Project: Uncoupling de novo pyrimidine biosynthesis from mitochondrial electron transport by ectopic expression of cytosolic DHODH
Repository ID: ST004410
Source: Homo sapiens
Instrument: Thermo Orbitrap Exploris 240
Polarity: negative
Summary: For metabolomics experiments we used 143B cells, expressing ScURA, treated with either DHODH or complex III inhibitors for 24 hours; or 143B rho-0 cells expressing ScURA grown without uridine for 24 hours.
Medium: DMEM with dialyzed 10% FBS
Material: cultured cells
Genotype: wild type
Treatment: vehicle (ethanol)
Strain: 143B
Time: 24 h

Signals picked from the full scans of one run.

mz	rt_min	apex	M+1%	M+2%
60.993	7.45	3.8e8	-	-
112.986	7.45	7.1e6	-	-
664.118	7.45	2.4e6	29	-
325.125	7.47	1.3e7	-	-
61.988	7.50	3.9e6	-	-
188.056	7.51	5.2e6	-	-
60.992	7.51	3.8e6	-	-
94.981	7.51	3.7e6	-	-
62.997	7.53	4.9e6	-	-
146.065	7.56	5.3e6	-	-
146.046	7.58	3.6e6	-	-
313.113	7.58	2.8e6	17	-
60.993	7.59	4.0e8	2	-
96.970	7.59	8.4e6	-	-
188.056	7.59	7.6e6	-	-
127.051	7.59	2.9e6	9	-
146.065	7.61	7.5e6	2	-
98.967	7.61	3.0e6	-	-
291.131	7.61	2.4e6	16	-
60.993	7.62	4.0e8	2	-
145.062	7.62	1.3e8	0	1
662.102	7.64	6.2e6	23	-
94.981	7.67	1.1e7	-	-
60.993	7.69	4.0e8	1	-
98.967	7.69	2.8e6	-	-
112.986	7.70	5.6e6	-	-
60.993	7.72	4.0e8	1	-
146.046	7.72	4.1e7	-	-
308.072	7.72	3.6e6	-	-
60.993	7.75	4.2e8	-	-
96.970	7.75	8.7e6	-	-
306.077	7.76	8.3e7	11	-
62.997	7.76	5.0e6	-	-
182.059	7.78	3.1e6	-	-
60.992	7.78	3.0e6	-	-
244.059	7.79	3.6e6	-	-
60.993	7.81	4.0e8	2	-
174.041	7.84	1.9e7	-	-
188.056	7.84	1.1e7	10	-
214.049	7.86	4.6e6	-	-
147.049	7.86	2.8e6	-	-
60.993	7.87	4.2e8	2	-
128.035	7.89	2.5e6	-	-
146.046	7.90	7.6e7	-	-
174.041	7.90	2.3e7	-	-
214.049	7.92	6.8e6	6	-
188.057	7.93	4.6e6	-	-
305.045	7.93	2.6e6	-	-
60.993	7.95	4.0e8	-	-
128.035	7.96	3.0e6	10	-
60.993	7.98	3.9e8	-	-
146.046	7.98	9.9e7	0	1
174.041	7.98	3.2e7	8	-
182.059	7.98	6.8e6	-	-
147.049	7.98	5.0e6	15	-
60.993	7.99	3.9e8	-	-
104.035	7.99	4.3e6	5	-
329.112	7.99	3.5e6	16	-
74.025	7.99	2.7e6	-	-
60.993	8.01	4.0e8	-	-
62.997	8.01	5.2e6	-	-
96.970	8.03	1.4e7	-	-
244.059	8.03	8.5e6	8	-
78.959	8.03	2.4e6	-	-
60.993	8.06	4.1e8	-	-
104.035	8.06	4.9e6	-	-
112.986	8.06	3.9e6	-	-
174.041	8.07	5.6e7	7	1
74.025	8.07	3.8e6	-	-
60.993	8.10	4.0e8	-	-
112.986	8.12	4.2e6	-	-
174.088	8.12	2.4e6	-	-
60.992	8.15	2.7e6	-	-
174.088	8.16	2.8e6	-	-
60.993	8.21	4.1e8	-	-
67.342	8.27	5.5e6	-	-
62.997	8.29	5.3e6	-	-
61.996	8.30	7.1e6	-	-
60.993	8.37	4.3e8	1	-
132.030	8.38	4.2e6	7	-
112.986	8.38	4.0e6	-	-
60.993	8.46	4.1e8	-	-
62.997	8.47	5.4e6	-	-
606.074	8.49	2.1e8	20	5
302.534	8.49	1.9e7	20	-
67.342	8.49	1.1e7	-	-
60.993	8.50	4.4e8	-	-
61.996	8.55	7.5e6	-	-
78.959	8.58	4.8e6	-	-
60.993	8.60	4.1e8	-	-
96.970	8.60	4.5e7	-	-
402.994	8.61	4.0e6	16	-
196.895	8.61	3.7e6	-	-
96.970	8.64	9.1e7	-	-
60.993	8.66	4.1e8	-	-
194.946	8.67	1.0e8	-	-
62.997	8.71	5.7e6	-	-
96.970	8.72	1.7e8	-	-
512.823	8.72	4.7e6	6	-
414.845	8.72	3.0e6	8	-
78.959	8.74	3.6e7	-	-
96.970	8.75	2.7e8	-	-
196.951	8.77	3.2e6	-	-
158.925	8.78	5.1e6	-	-
60.993	8.83	3.5e8	-	-
132.946	8.83	3.6e6	-	-
60.993	8.86	3.3e8	-	-
294.928	8.86	2.5e6	-	-
78.959	8.88	6.1e7	-	-
158.925	8.88	7.2e6	-	-
196.951	8.88	5.3e6	-	-
174.957	8.88	3.3e6	-	-
96.970	8.89	3.7e8	0	1
194.946	8.89	3.3e8	-	-
176.936	8.89	2.2e8	-	-
133.014	8.89	3.9e6	-	-
178.940	8.89	3.4e6	-	-
292.923	8.91	8.9e7	1	-
390.900	8.91	1.9e7	-	-
488.877	8.91	7.7e6	-	-
586.854	8.91	4.6e6	-	-
684.831	8.92	2.9e6	-	-
132.946	8.94	6.2e6	-	-
98.967	8.94	2.8e6	-	-
60.993	8.96	3.3e8	-	-
112.986	8.96	5.1e6	-	-
60.993	8.99	3.4e8	-	-
133.014	8.99	1.3e7	5	-
128.035	9.02	2.4e6	-	-
60.993	9.03	3.7e8	-	-
60.993	9.07	3.7e8	2	-
60.993	9.10	3.9e8	2	-
60.993	9.13	3.8e8	2	-
78.959	9.13	7.9e6	-	-
60.993	9.14	3.8e8	2	-
112.986	9.16	3.2e6	-	-
60.993	9.19	4.0e8	2	1
565.048	9.21	1.3e7	17	5
60.993	9.22	3.8e8	-	-
60.993	9.25	3.9e8	-	-
505.988	9.25	3.9e7	11	3
426.022	9.25	2.7e6	11	-
603.965	9.27	3.0e6	11	-
402.994	9.28	2.4e6	12	-
60.993	9.31	3.9e8	-	-
60.993	9.36	3.9e8	-	-
60.993	9.44	4.0e8	-	-
62.997	9.44	5.1e6	-	-
259.022	9.46	6.6e6	7	-
356.999	9.46	4.3e6	9	4
60.993	9.50	3.9e8	-	-
62.997	9.53	4.9e6	-	-
61.997	9.55	6.7e6	-	-
191.020	9.55	2.9e6	-	-
60.992	9.56	3.9e6	-	-
184.986	9.58	2.7e6	-	-
96.970	9.61	9.0e6	-	-
60.993	9.64	4.1e8	0	-
194.947	9.66	2.4e6	-	-
61.997	9.68	6.8e6	-	-
60.993	9.69	4.1e8	0	-
60.993	9.74	4.0e8	2	-
60.993	9.75	4.1e8	1	-
96.970	9.82	8.0e6	-	-
61.996	9.83	7.3e6	-	-
191.020	9.85	4.9e7	7	2
96.960	9.88	3.2e6	-	-
60.993	9.89	4.1e8	-	-
194.927	9.91	4.1e6	-	-
60.993	9.93	4.2e8	2	-
482.961	9.93	1.2e7	11	5
194.928	9.97	1.8e7	-	-
96.960	9.97	1.2e7	-	-
60.993	9.99	4.1e8	2	-
60.993	10.05	4.3e8	-	-
96.970	10.05	9.4e6	-	-
96.960	10.07	8.3e6	-	-
173.009	10.08	4.4e6	9	-
60.993	10.13	4.1e8	-	-
60.993	10.18	4.2e8	2	1
481.977	10.18	4.1e6	10	-
60.993	10.21	4.2e8	2	1
112.986	10.21	2.7e6	-	-
60.993	10.25	4.1e8	0	-
60.993	10.27	4.1e8	0	-
96.970	10.28	6.2e6	-	-
60.993	10.32	4.1e8	0	-
60.993	10.38	4.2e8	-	-
96.970	10.38	6.6e6	-	-
62.997	10.39	5.3e6	-	-
112.986	10.39	2.8e6	-	-
60.994	10.41	3.0e6	-	-
191.020	10.43	1.0e7	-	-
61.997	10.49	6.2e6	-	-
191.020	10.52	6.4e6	-	-
60.993	10.54	4.3e6	-	-
60.993	10.57	4.0e8	-	-
579.027	10.63	2.8e7	17	4
521.983	10.63	8.0e6	13	5
60.993	10.66	4.2e8	2	-
61.996	10.71	6.6e6	-	-
191.020	10.72	4.6e6	-	-
60.994	10.75	9.2e6	-	-
61.996	10.75	7.2e6	-	-
60.993	10.82	4.1e8	2	1
60.993	10.86	4.0e8	2	-
60.993	10.88	4.2e8	2	-
112.986	10.91	2.5e6	-	-
60.993	10.97	4.2e8	0	1
174.957	11.00	2.3e6	-	-
60.993	11.02	4.2e8	2	-
174.957	11.07	2.6e6	-	-
60.993	11.08	4.1e8	2	1
174.957	11.19	3.6e6	-	-
320.062	11.22	1.7e7	-	-
302.052	11.22	6.1e6	13	-
60.993	11.24	4.1e8	-	-
60.993	11.32	4.0e8	-	-
174.957	11.32	6.4e6	-	-
60.993	11.35	4.1e8	-	-
191.020	11.36	3.5e6	-	-
60.993	11.38	4.2e8	2	1
60.993	11.41	4.0e8	2	-
60.993	11.44	4.2e8	-	-
174.957	11.46	7.6e6	-	-
60.993	11.50	4.2e8	2	-
60.993	11.53	4.2e8	-	-
61.997	11.60	6.4e6	-	-
60.993	11.66	4.2e8	-	-
62.997	11.66	5.4e6	-	-
60.993	11.69	4.2e8	-	-
174.957	11.70	9.7e6	-	-
61.997	11.75	6.4e6	-	-
112.937	11.77	3.9e6	-	-
196.895	11.80	1.2e7	-	-
96.970	11.80	1.1e7	-	-
60.993	11.84	4.1e8	-	-
60.993	11.88	4.1e8	-	-
174.957	11.89	1.2e7	-	-
61.997	11.94	6.3e6	-	-
62.997	11.94	5.3e6	-	-
174.957	11.95	1.2e7	-	-
61.997	12.02	7.4e6	-	-
60.993	12.03	4.2e8	0	-
174.957	12.05	1.2e7	-	-
60.993	12.17	4.2e8	-	-
60.993	12.19	4.1e8	2	-
60.993	12.20	4.2e8	2	-
60.993	12.28	4.1e8	-	-
60.993	12.31	4.0e8	-	-
62.997	12.34	5.3e6	-	-
61.996	12.36	6.8e6	-	-
60.993	12.41	4.2e8	-	-
62.997	12.44	5.2e6	-	-
60.993	12.45	4.1e8	-	-
60.993	12.47	3.9e8	-	-
60.993	12.52	4.1e8	2	-
60.993	12.53	4.1e8	2	-
62.997	12.63	5.2e6	-	-
174.957	12.67	1.6e7	-	-
60.993	12.70	4.1e8	2	-
60.993	12.77	4.1e8	2	1
60.993	12.83	4.0e8	2	-
60.993	12.89	4.0e8	2	-
60.993	12.91	3.9e8	2	-
60.994	12.94	3.6e6	-	-
174.957	13.02	1.5e7	-	-
60.993	13.06	4.1e8	2	-
60.993	13.13	3.9e8	2	-
60.993	13.14	4.0e8	-	-
60.993	13.19	3.9e8	-	-
60.993	13.22	4.0e8	-	-
350.920	13.28	6.9e6	4	-
62.997	13.28	4.8e6	-	-
174.957	13.30	1.6e7	-	-
60.993	13.33	4.1e8	2	-
60.993	13.44	4.1e8	-	-
274.882	13.44	3.9e6	-	-
60.993	13.50	4.0e8	-	-
174.957	13.52	1.7e7	-	-
62.997	13.53	5.0e6	-	-
60.993	13.59	3.9e8	2	-
60.993	13.62	4.1e8	-	-
60.993	13.66	4.1e8	-	-
62.997	13.66	5.0e6	-	-
60.993	13.76	4.1e8	2	1
61.997	13.83	6.0e6	-	-
60.993	13.89	4.1e8	2	-
60.993	13.92	4.2e8	-	-
60.993	13.95	3.9e8	-	-
116.929	13.95	2.8e6	-	-
60.993	13.98	4.1e8	2	1
174.957	13.98	1.5e7	-	-
60.993	14.01	4.0e8	2	-
60.993	14.04	4.0e8	-	-
116.929	14.12	5.3e6	-	-
61.997	14.14	5.8e6	-	-
60.993	14.20	3.8e8	-	-
196.939	14.20	2.4e6	-	-
144.975	14.22	2.6e6	-	-
184.968	14.25	1.6e7	-	-
162.960	14.26	6.7e7	-	-
140.978	14.26	2.0e7	-	-
206.950	14.26	1.8e7	-	-
228.932	14.29	1.2e8	-	-
100.986	14.29	2.7e7	-	-
162.960	14.31	7.8e7	-	-
184.968	14.32	2.0e7	-	-
140.978	14.34	2.7e7	-	-
206.950	14.34	2.2e7	-	-
144.975	14.36	7.3e6	-	-
228.932	14.37	1.5e8	-	-
68.089	14.40	2.9e6	-	-
60.993	14.42	3.3e8	-	-
188.939	14.42	3.9e7	-	-
100.986	14.43	3.4e7	2	-
80.012	14.43	5.6e6	-	-
166.958	14.45	1.3e7	-	-
654.788	14.45	9.3e6	-	-
484.850	14.45	4.6e6	-	-
206.950	14.46	2.6e7	-	-
184.968	14.46	2.3e7	-	-
791.739	14.46	1.4e7	-	-
732.426	14.46	2.4e6	-	-
228.932	14.48	1.7e8	-	-
162.960	14.48	9.5e7	-	-
100.986	14.48	3.9e7	2	-
632.793	14.48	3.3e7	-	-
738.757	14.48	2.4e7	-	-
166.957	14.48	1.3e7	-	-
683.439	14.48	9.9e6	5	-
844.721	14.48	9.1e6	13	-
560.316	14.48	4.8e6	-	-
792.240	14.48	3.1e6	-	-
507.835	14.48	3.0e6	-	-
719.095	14.48	2.6e6	-	-
661.449	14.48	2.4e6	-	-
334.896	14.50	1.6e8	4	2
367.881	14.50	9.7e7	6	-
188.939	14.50	4.0e7	-	-
546.825	14.50	3.5e7	-	-
140.978	14.50	3.0e7	-	-
453.850	14.50	1.1e7	-	-
348.387	14.50	8.5e6	53	-
754.082	14.50	8.2e6	-	-
802.736	14.50	7.2e6	9	-
202.953	14.50	5.9e6	-	-
480.853	14.50	5.7e6	-	-
860.047	14.50	5.6e6	-	-
633.294	14.50	5.2e6	16	-
719.263	14.50	5.2e6	15	-
441.863	14.50	4.1e6	-	-
96.988	14.50	3.6e6	-	-
758.753	14.50	3.5e6	-	-
754.751	14.50	2.4e6	-	-
60.993	14.51	3.0e8	-	-
718.761	14.51	4.2e7	10	-
685.775	14.51	3.1e7	16	-
526.828	14.51	9.9e6	13	-
732.091	14.51	6.8e6	10	-
613.298	14.51	6.8e6	94	-
68.089	14.51	4.1e6	-	-
772.245	14.51	3.7e6	-	-
873.378	14.51	3.6e6	-	-
580.312	14.51	3.5e6	54	-
295.907	14.51	2.9e6	-	-
590.815	14.51	2.7e6	-	-
347.885	14.53	8.7e7	5	-
612.796	14.53	8.1e7	8	2
312.914	14.53	4.5e7	4	-
824.725	14.53	4.3e7	13	4
771.743	14.53	1.9e7	13	-
789.404	14.53	7.8e6	-	-
767.413	14.53	6.7e6	-	-
666.280	14.53	6.1e6	54	-
838.056	14.53	5.4e6	-	-
739.258	14.53	5.1e6	11	-
311.930	14.53	4.2e6	-	-
271.938	14.53	4.2e6	-	-
696.771	14.53	4.0e6	-	-
183.984	14.53	3.5e6	-	-
789.738	14.53	2.7e6	78	-
825.060	14.53	2.5e6	-	-
655.290	14.53	2.5e6	44	-
417.894	14.53	2.4e6	-	-
60.993	14.54	3.0e8	-	-
400.867	14.54	2.2e8	5	-
440.860	14.54	7.2e7	-	-
268.924	14.54	6.5e7	3	-
506.832	14.54	4.8e7	-	-
122.968	14.54	4.2e7	-	-
665.779	14.54	4.2e7	8	-
559.814	14.54	3.1e7	-	-
877.707	14.54	7.8e6	12	-
686.276	14.54	4.9e6	100	-
749.761	14.54	4.1e6	-	-
760.752	14.54	3.8e6	-	-
633.795	14.54	3.7e6	-	-
897.703	14.54	2.9e6	-	-
377.901	14.54	2.7e6	-	-
